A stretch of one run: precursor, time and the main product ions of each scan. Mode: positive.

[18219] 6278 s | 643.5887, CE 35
197.1623/126
207.1025/176
268.2940/191
282.0131/181
314.0413/95
317.1367/119
326.2706/207
334.0262/184
355.2217/275
367.2990/111
371.9643/241
375.2780/324
408.4671/168
435.5112/99
463.7018/92
471.3787/130
476.3127/140
508.3292/176
539.4424/267
540.3576/149
565.3883/264
575.1216/146
593.6977/241
598.2426/100
611.2215/93
612.2370/1000
625.3796/502
626.5416/449

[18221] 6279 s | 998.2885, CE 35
309.8692/144
450.3607/428
478.4950/173
503.3991/155
548.4481/95
557.5914/158
562.2214/232
577.2073/104
648.5117/258
650.9481/183
651.7776/232
677.5012/225
690.4072/166
703.2902/113
739.2054/183
800.8330/231
809.9672/321
875.7577/512
876.3585/629
894.6240/341
908.7527/135
937.7305/183
944.0303/505
954.1373/252
966.0483/316
980.1516/1000
980.9683/548
982.4264/129

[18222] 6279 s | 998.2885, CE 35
491.4327/246
693.3192/569
707.4994/1000
851.8475/379
939.4279/130
941.7994/217
950.2723/218
952.1161/188

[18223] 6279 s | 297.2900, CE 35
185.1423/91
197.2325/39
239.0631/162
253.1416/80
262.1265/63
279.1240/1000

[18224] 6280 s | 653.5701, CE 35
204.8282/106
259.1126/99
268.7942/131
285.2518/114
315.3188/112
327.0459/134
343.4244/202
344.1816/117
345.3610/223
355.6668/174
383.3324/348
389.1911/229
391.3658/128
401.3854/229
527.7108/110
565.7135/297
568.7954/209
579.1885/224
586.4310/198
590.9335/139
604.8720/393
606.9757/131
608.7488/114
615.0031/111
622.5274/301
635.1013/136
635.7232/1000
636.5527/248

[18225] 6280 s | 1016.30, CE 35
276.9135/311
341.0003/489
357.3267/223
426.4326/224
431.0967/376
437.3058/415
506.2258/524
540.4304/224
583.4237/597
613.0785/877
740.1425/255
749.7670/384
758.0789/551
769.8578/373
779.6924/649
833.4988/278
846.4719/234
879.4526/361
899.9386/351
925.9543/265
941.5786/298
942.2670/192
949.5225/406
967.0469/1000
974.3564/693
985.0181/192
997.9178/584
998.9451/255

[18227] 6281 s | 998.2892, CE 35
291.1652/170
497.4334/143
503.1691/147
530.1817/232
593.4563/431
645.7651/239
684.4988/378
743.7383/241
788.5972/219
789.2041/125
807.6622/144
831.5353/205
854.3448/245
867.7230/166
869.2075/484
876.1527/608
877.6439/591
892.3313/119
896.3256/143
912.4716/167
932.4114/122
950.3231/125
952.6562/134
953.3579/121
961.8392/219
966.6569/151
979.4143/314
980.2533/1000

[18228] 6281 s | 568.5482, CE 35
295.3300/74
330.2982/87
533.4514/37
538.0933/58
550.6914/1000
551.6511/705
552.5510/161

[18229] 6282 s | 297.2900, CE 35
135.1005/34
171.1766/47
211.1767/83
215.2726/40
219.1905/36
225.2812/33
233.1336/37
237.2076/99
239.1205/108
250.9745/38
279.1686/1000
280.0262/77

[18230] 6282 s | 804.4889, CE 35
271.2081/77
288.3282/30
313.0008/78
342.2807/169
353.1960/68
361.2979/35
373.2931/56
403.2827/30
415.2236/33
492.1604/54
493.2525/37
527.6121/110
601.6339/138
617.6256/73
621.1998/51
632.3608/54
683.3375/109
699.4728/35
719.7081/93
736.2559/100
755.2758/84
759.6275/54
772.5403/35
786.7336/288
787.3492/1000
788.2998/522

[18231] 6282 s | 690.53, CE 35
353.2212/232
374.7424/214
385.3597/335
393.1301/511
395.0126/204
401.1178/279
466.5379/185
487.3961/347
521.7396/340
525.4304/251
568.2548/1000
583.4471/596
584.6877/428
587.8242/418
600.1913/241
609.8762/260
611.1571/680
624.4404/598
631.6938/737
641.4498/658
653.9767/316
655.6376/754
658.5121/482
659.6638/242
663.5865/309
671.8455/215
672.7180/360
673.4336/308

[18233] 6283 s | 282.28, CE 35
135.0577/42
148.9650/34
151.0328/33
163.0949/49
177.0670/49
181.2151/30
198.2297/34
212.2670/31
247.2029/746
251.0652/47
265.1852/1000

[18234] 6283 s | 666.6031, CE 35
245.1715/151
293.0930/136
313.9491/437
389.3746/240
411.9350/331
416.3308/74
423.1592/104
431.4153/74
465.0356/354
503.0560/165
506.7877/112
523.4635/232
547.8679/142
551.8934/84
565.4236/225
568.9280/315
590.5240/323
609.5527/615
617.4349/74
618.6479/160
625.8382/365
631.3078/97
635.4048/143
636.7864/127
649.6739/1000
650.4457/418

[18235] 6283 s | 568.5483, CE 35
313.3223/73
330.3415/171
520.3922/36
537.5119/46
550.6745/1000
551.7991/696
553.0484/55

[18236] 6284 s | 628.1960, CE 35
224.7574/151
252.2732/104
287.2327/67
288.2848/65
294.0870/65
315.3005/76
341.2744/65
370.8081/107
379.1414/165
382.3534/120
396.3452/96
403.7903/197
417.2531/122
418.1528/73
423.1160/84
475.0821/64
477.1564/267
491.2318/102
519.1933/103
537.3271/154
543.7836/132
561.6516/69
565.3563/77
569.8640/150
577.5927/77
578.5803/174
596.1669/182
611.1803/1000

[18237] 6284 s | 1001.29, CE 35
309.1026/186
389.0004/219
463.2153/674
537.1548/145
547.2223/344
563.6071/166
565.6566/356
696.7675/166
717.2620/291
718.5762/288
739.8941/113
779.0568/207
784.2664/187
802.3116/980
830.9567/176
911.5547/332
912.8254/228
925.8743/1000
938.0533/207
952.2339/103
969.4019/124

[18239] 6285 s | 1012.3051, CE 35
297.2326/751
330.2720/323
338.9059/210
355.3246/851
370.8705/204
415.1014/249
429.1744/1000
503.2018/116
533.6340/263
552.6073/384
581.0359/234
659.9764/678
679.4231/175
763.7334/661
776.7733/249
823.5029/312
825.6678/356
853.8900/293
876.1508/841
881.9004/323
923.8693/190
950.2042/293
962.4043/976

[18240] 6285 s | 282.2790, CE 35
114.0417/31
135.1297/38
149.0762/62
163.0826/42
167.2069/40
177.1626/32
198.1049/61
205.1987/36
247.1976/639
251.1006/49
265.2643/1000

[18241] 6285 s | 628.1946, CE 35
251.2751/42
267.3102/45
273.0943/40
329.1162/53
343.0840/51
347.2908/50
371.0557/126
415.0136/68
417.1672/106
419.1292/102
445.1985/103
447.0634/86
477.2314/99
507.2090/134
516.3876/78
543.1274/51
553.4745/50
560.4209/56
564.4431/83
567.1663/61
577.2830/52
578.3496/329
579.2822/87
592.6599/71
596.3803/334
609.4100/191
610.5827/487
611.4072/1000

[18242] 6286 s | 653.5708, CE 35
232.9166/187
258.2712/441
261.2437/144
296.2351/140
321.0978/99
331.3541/134
336.8328/238
359.0677/95
381.2454/189
383.3253/1000
384.4719/183
393.2294/91
399.2827/84
420.8810/297
463.3990/134
465.8334/95
466.8098/238
471.3042/682
499.5457/89
517.3445/144
521.2968/83
526.2374/155
547.3185/158
563.0889/276
591.4973/241
598.4563/109
605.2100/238
636.8438/683

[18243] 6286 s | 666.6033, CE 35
270.3243/95
351.2650/166
355.9528/288
371.0852/276
381.2923/178
428.8862/279
430.8923/129
432.1839/240
451.2673/125
489.0091/114
523.7257/249
530.2264/171
551.6398/1000
563.4946/94
569.5022/602
600.9795/189
607.5145/194
614.2109/159
617.7573/143
618.7653/109
625.4216/167
632.1888/248
636.5195/270
642.4020/276
648.5340/89
649.6617/300
650.8298/132
652.1692/153

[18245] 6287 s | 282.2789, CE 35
108.9974/35
135.1089/73
137.0736/50
149.1260/75
156.0731/31
163.1692/45
177.1631/54
191.1423/41
198.2136/53
212.1736/59
226.1638/45
247.2133/1000
264.7046/156

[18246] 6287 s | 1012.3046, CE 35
325.0708/136
326.9857/249
341.2850/98
355.1677/168
371.0441/1000
429.1907/77
503.1353/651
533.1617/141
624.8808/107
687.4489/155
717.6754/227
721.4913/159
825.9539/397
869.1071/227
875.4713/148
892.3199/191
930.8934/170
938.1019/205
952.6072/170
962.1949/305
968.1320/226
993.5028/258

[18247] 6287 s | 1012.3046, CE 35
354.8955/137
399.2903/291
415.7030/237
428.9478/176
444.8937/245
504.0877/521
598.4996/1000
679.4688/114
742.5345/145
788.0581/269
906.5509/83
938.9192/77
951.2183/129
966.3702/161
967.7996/101
995.1688/313

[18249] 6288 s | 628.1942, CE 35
267.1684/50
329.2963/36
355.2900/111
370.9019/137
393.3077/49
403.0453/37
404.7079/37
413.4698/88
415.4422/50
417.1352/40
439.1883/64
445.2141/42
494.8259/60
506.5602/54
516.2873/41
523.5554/51
529.6942/47
538.7819/51
560.5434/64
561.5579/40
578.4250/173
579.1793/76
584.2521/42
592.5914/62
608.9217/50
609.8809/100
610.6929/132
611.3417/1000

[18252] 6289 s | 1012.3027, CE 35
325.1074/288
341.0787/272
353.1880/146
354.6788/132
370.7211/217
401.2246/345
415.1606/433
429.0174/774
489.3034/216
503.0667/676
523.2701/309
611.3533/251
639.3480/617
643.7686/181
697.2587/188
701.7227/377
724.3911/632
789.6472/251
794.8214/462
795.7367/207
894.7075/391
951.7075/362
953.6150/280
962.6079/653
965.9336/238
980.3259/209
993.9576/1000
994.8684/216

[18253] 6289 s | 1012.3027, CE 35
296.7977/102
326.0356/395
329.3327/399
341.0769/155
342.1899/364
355.1633/281
356.3288/82
391.3524/186
429.1148/1000
445.1209/319
445.8907/281
552.7224/218
606.8151/285
719.1692/284
795.0339/322
815.8191/239
826.7604/367
838.0813/208
894.9202/617
924.3395/334
945.6826/408
949.4183/113
956.3336/332
963.5901/652
983.4807/190
994.9543/340

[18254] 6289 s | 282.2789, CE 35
149.0956/33
178.1850/36
192.0781/43
227.1764/32
247.2445/32
248.2487/557
265.1515/114
266.1949/1000

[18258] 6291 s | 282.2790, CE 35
149.0979/41
150.1268/45
152.1083/38
164.1120/39
178.2273/46
265.1322/228
266.1989/1000

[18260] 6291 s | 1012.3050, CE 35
281.9649/256
297.8818/219
324.9487/369
326.9085/155
341.7557/203
355.2298/265
371.2689/390
428.9651/268
429.9848/1000
471.2893/168
503.0828/267
504.1865/591
609.2196/158
624.6514/205
685.1716/304
702.5518/220
712.3217/173
735.5290/240
786.9604/317
791.5986/200
808.1677/373
826.6104/405
893.5928/259
963.4519/566
967.8445/458
969.8365/217
976.8191/300
977.7734/211

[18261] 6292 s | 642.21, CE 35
186.9979/39
223.1519/114
250.9717/95
267.0439/103
281.2459/126
297.1558/56
355.1686/872
371.1171/1000
373.0923/94
393.3075/117
428.8794/165
432.9919/48
445.0717/588
468.4722/44
479.4990/41
507.3380/102
525.4861/53
552.7996/57
574.6049/55
589.1158/42
592.1760/126
593.1355/200
598.4086/43
610.4442/94
611.4357/304
623.7265/83
624.5557/217
625.5164/194

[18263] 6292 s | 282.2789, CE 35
149.0436/38
163.1299/39
164.0345/46
177.2201/46
178.2059/30
213.2436/35
247.2307/262
248.2333/828
265.2320/389
266.2909/1000

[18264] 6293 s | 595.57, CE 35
295.2022/38
330.3381/106
576.7200/1000
577.6990/442
578.6911/83

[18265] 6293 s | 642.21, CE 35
183.1366/78
207.1419/155
222.9488/188
224.8680/39
281.2494/86
297.0908/199
327.0885/138
331.2461/58
343.4245/41
355.0853/311
371.0592/1000
429.0504/125
432.9482/48
445.0687/614
484.7863/45
505.3358/95
507.2985/127
554.4228/109
555.6648/90
557.6544/65
559.5767/99
583.4932/59
592.3546/100
608.4238/115
609.9568/64
611.3649/143
623.7658/67
624.6537/267

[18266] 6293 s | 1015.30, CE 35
341.7451/316
432.1723/265
474.4601/183
484.4920/593
506.3560/347
536.6903/162
596.5768/1000
633.2291/135
732.6917/413
736.4939/210
744.4427/84
759.4817/297
802.7422/145
882.7251/334
910.6532/240
940.9725/342
965.9016/282
971.6843/62

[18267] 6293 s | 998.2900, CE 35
311.3319/164
385.0971/103
444.4774/62
478.3630/201
487.4740/107
503.0925/76
526.6984/116
548.5054/94
553.2296/85
577.2136/48
592.5244/44
639.8997/252
697.5081/152
793.9053/109
803.7797/320
883.3011/81
895.8632/62
898.8250/71
908.3877/224
911.9869/89
936.8771/75
940.6646/250
954.2136/147
963.0505/44
981.6973/1000

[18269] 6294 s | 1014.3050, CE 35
326.3076/214
328.2340/357
334.9247/290
341.1281/302
371.9448/417
385.2570/403
429.2756/516
431.2327/397
445.2923/328
447.2461/1000
620.9824/137
717.1238/162
724.5620/574
725.4163/252
825.8130/268
841.9166/327
906.4636/149
964.7520/290
969.8818/314
979.1509/591

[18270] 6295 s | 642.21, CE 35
207.1864/51
223.1307/59
281.0956/60
297.0236/64
307.7592/31
355.1570/476
371.0717/1000
375.3348/44
388.9287/36
393.3639/31
429.0361/147
433.1909/40
445.0053/322
467.8445/62
505.3317/96
507.0610/68
507.6947/42
592.4495/85
593.3484/80
607.4319/31
610.7327/113
611.7784/42
623.5986/84
625.0141/108

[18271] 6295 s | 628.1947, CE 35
224.0411/46
243.0562/57
255.1367/32
327.2940/32
351.3722/33
355.1125/37
363.1980/31
371.2334/102
372.1005/110
461.9206/31
465.8116/58
477.4323/81
507.2894/148
508.4025/68
539.5280/31
546.6508/52
579.1160/138
579.7339/84
585.4045/39
593.1765/49
593.9612/34
597.3170/98
610.5139/126
611.3286/1000
612.3499/312

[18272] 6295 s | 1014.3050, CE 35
343.1800/295
355.3798/155
504.7826/347
528.1963/252
716.8350/503
724.4026/287
807.6134/789
833.8268/169
883.0637/775
898.1323/208
939.1456/1000
965.4888/153
978.8619/550

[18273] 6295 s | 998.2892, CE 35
364.9656/241
408.9797/197
445.6969/229
521.6348/138
523.0153/64
533.5525/117
537.3390/162
545.1963/162
585.3071/105
587.0056/97
655.9539/162
657.8657/621
665.4546/162
711.5026/130
753.6636/363
805.4434/188
855.3761/194
877.8860/149
891.7788/214
922.2048/332
939.2883/456
940.7789/273
964.8593/51
981.5494/1000

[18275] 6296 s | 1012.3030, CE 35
327.1839/1000
342.0215/988
356.1829/758
390.2486/212
430.9130/414
447.1917/433
651.3902/682
684.0090/362
699.4663/892
713.8638/246
744.4578/310
931.8029/277
940.8579/312
949.7218/824
962.8009/974
969.8167/659
995.8452/314

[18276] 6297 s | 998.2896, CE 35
410.4168/337
459.4556/335
502.2715/292
505.4983/381
561.2535/691
660.2700/263
685.3600/588
705.4282/469
708.5305/365
730.4739/277
739.0304/350
781.1149/425
787.0294/277
798.3063/852
811.6721/443
833.4996/189
849.5537/749
877.6089/484
882.7205/248
913.2412/453
923.7701/410
924.6913/440
931.3590/322
937.0260/704
943.6732/576
953.3738/203
968.4463/1000
971.0708/417

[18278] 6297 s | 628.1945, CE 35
223.9753/36
238.9722/42
356.2549/48
359.2493/87
372.2103/75
399.1170/40
417.3501/38
419.1333/51
425.4891/56
441.0339/53
476.9483/117
477.8368/36
479.5210/67
491.3874/37
505.5699/37
507.3370/47
508.2705/90
516.3425/45
561.6898/147
562.6054/45
565.2546/74
579.1146/99
592.2810/47
593.5713/106
597.4318/59
610.7187/378
611.3699/1000
612.1047/191

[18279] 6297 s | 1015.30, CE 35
327.2882/446
355.3419/91
413.4139/112
430.0746/120
432.1081/63
445.1970/113
452.3737/77
503.7614/377
623.4813/310
636.4892/200
680.1779/142
743.1691/121
757.6458/315
826.9266/63
860.8044/236
866.9347/1000
878.3167/236
899.8815/98
900.8026/312
944.2047/55
947.8054/243
963.6643/106
966.0310/105
972.4690/76
979.6880/248

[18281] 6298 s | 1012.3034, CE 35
360.2805/746
453.7271/332
535.2668/346
572.9294/280
740.6401/1000
785.5431/312
828.6792/366
941.6770/612
955.5510/163
983.0818/533
996.3628/197

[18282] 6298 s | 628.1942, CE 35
223.1764/45
355.3665/53
371.0903/47
372.1008/85
415.2377/54
467.5445/31
477.0014/79
501.5889/63
506.4481/40
507.3527/38
516.3459/39
517.4525/32
541.2392/33
561.4366/97
567.6008/38
569.7507/57
572.5382/30
579.0305/56
593.2585/123
596.9799/41
611.2531/1000
612.2057/213

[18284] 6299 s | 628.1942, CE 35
232.2489/35
299.0255/54
357.2575/84
373.3543/38
447.1096/41
492.1872/30
542.4820/38
544.5214/32
563.1935/41
573.3583/86
579.5410/40
580.2652/45
583.4577/56
592.4323/38
593.9548/65
594.9630/73
595.6580/53
598.1537/65
599.1693/66
612.1581/1000
613.1502/52

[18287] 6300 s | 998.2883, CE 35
320.6790/117
515.2206/239
561.4769/207
563.4410/218
576.6525/181
601.9296/410
608.6251/418
617.5533/194
653.6172/217
659.5043/126
665.8351/199
712.7332/419
745.6361/126
773.8793/504
791.5829/480
823.4611/225
855.0811/259
858.5326/181
869.6390/254
925.5903/256
928.3496/110
950.9386/217
953.7646/135
955.3756/135
963.3329/381
964.4703/155
965.9663/126
981.8662/1000

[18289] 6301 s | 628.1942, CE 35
224.2342/283
307.1016/418
321.2866/170
329.3571/206
351.9810/176
385.0193/330
407.3782/258
415.5035/291
421.1503/174
442.9929/606
474.0810/208
478.4106/193
495.0216/205
531.6673/255
537.1686/190
541.1129/311
550.6476/264
555.1263/199
562.5628/217
572.4078/295
578.7234/309
580.5439/299
594.2990/630
594.9272/195
598.2933/193
601.5429/406
611.5064/1000
612.4131/750

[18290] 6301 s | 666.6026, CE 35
212.8750/115
225.2412/129
311.6599/158
336.3582/80
338.9503/65
387.2971/74
403.0455/74
413.7119/118
417.1600/235
426.9605/99
440.1992/118
465.5254/80
539.8543/264
558.9977/128
568.6749/94
574.1068/260
578.5551/202
586.1723/68
599.5277/152
606.4982/215
610.0520/200
610.6900/96
617.6153/1000
620.3659/155
634.5220/194
635.3878/77
649.0037/535
649.8345/103

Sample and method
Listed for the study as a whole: food metagenome, blank sample
Instrument: LTQ-FT (Thermo Fisher Scientific)
This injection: organism: food metagenome; food: Yogurt
Dataset: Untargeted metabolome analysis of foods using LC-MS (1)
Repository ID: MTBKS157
